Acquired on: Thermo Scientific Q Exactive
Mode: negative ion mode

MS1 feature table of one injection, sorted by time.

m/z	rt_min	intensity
181.087	17.16	2.6e5
572.918	17.16	2.5e5
346.956	17.16	2.2e5
462.938	17.16	2.2e5
556.887	17.16	1.8e5
564.931	17.16	1.7e5
548.899	17.16	1.6e5
247.105	17.16	1.6e5
510.962	17.16	1.5e5
428.940	17.16	1.4e5
564.874	17.16	1.3e5
608.920	17.16	1.3e5
143.999	17.16	8.3e4
728.938	17.16	8.1e4
157.054	17.17	3.2e5
305.192	17.17	2.4e5
362.988	17.17	2.3e5
443.996	17.17	2.0e5
354.925	17.17	1.5e5
630.903	17.17	1.4e5
498.902	17.17	1.2e5
345.220	17.17	1.1e5
484.919	17.17	9.9e4
232.925	17.17	9.8e4
288.978	17.17	9.7e4
410.904	17.17	8.9e4
329.175	17.17	8.7e4
427.956	17.17	8.0e4
196.994	17.18	4.3e5
232.979	17.18	2.0e5
173.957	17.18	1.2e5
141.044	17.18	9.2e4
304.940	17.19	3.6e5
524.938	17.19	3.5e5
458.910	17.19	2.6e5
591.971	17.19	2.1e5
82.003	17.19	1.4e5
362.994	17.19	4.4e4
436.928	17.20	2.1e5
280.985	17.20	1.7e5
712.906	17.20	1.5e5
467.957	17.20	1.3e5
185.076	17.20	1.2e5
213.086	17.21	3.4e5
98.975	17.21	3.0e5
322.995	17.21	2.7e5
654.921	17.21	2.4e5
201.020	17.21	2.2e5
330.964	17.21	2.0e5
151.061	17.21	1.8e5
232.965	17.21	1.7e5
454.945	17.21	1.6e5
314.969	17.21	1.4e5
518.930	17.21	1.2e5
486.982	17.21	1.1e5
401.963	17.21	1.0e5
540.912	17.22	3.5e5
287.977	17.22	3.1e5
180.931	17.22	3.0e5
615.990	17.22	2.6e5
510.943	17.22	2.2e5
246.858	17.22	1.8e5
227.005	17.22	1.7e5
720.893	17.22	1.6e5
500.977	17.22	1.6e5
646.877	17.22	1.5e5
328.795	17.22	1.4e5
503.933	17.22	1.3e5
444.990	17.22	1.2e5
369.972	17.22	1.0e5
533.977	17.22	7.4e4
696.932	17.23	4.2e5
361.993	17.23	2.7e5
660.955	17.23	1.8e5
592.966	17.23	1.6e5
280.969	17.23	1.6e5
650.989	17.23	1.4e5
483.937	17.23	1.4e5
802.896	17.23	1.4e5
413.003	17.23	1.1e5
618.922	17.23	9.3e4
387.265	17.23	7.3e4
778.935	17.24	3.2e5
533.985	17.24	3.2e5
412.967	17.24	2.8e5
528.932	17.24	2.5e5
592.947	17.24	2.4e5
614.958	17.24	2.2e5
487.931	17.24	2.0e5
736.924	17.24	1.7e5
353.949	17.24	1.6e5
101.011	17.24	1.5e5
728.881	17.24	1.5e5
426.935	17.24	1.1e5
548.928	17.24	9.8e4
606.941	17.25	3.7e5
404.003	17.25	3.4e5
565.940	17.25	3.3e5
739.999	17.25	3.3e5
674.951	17.25	2.9e5
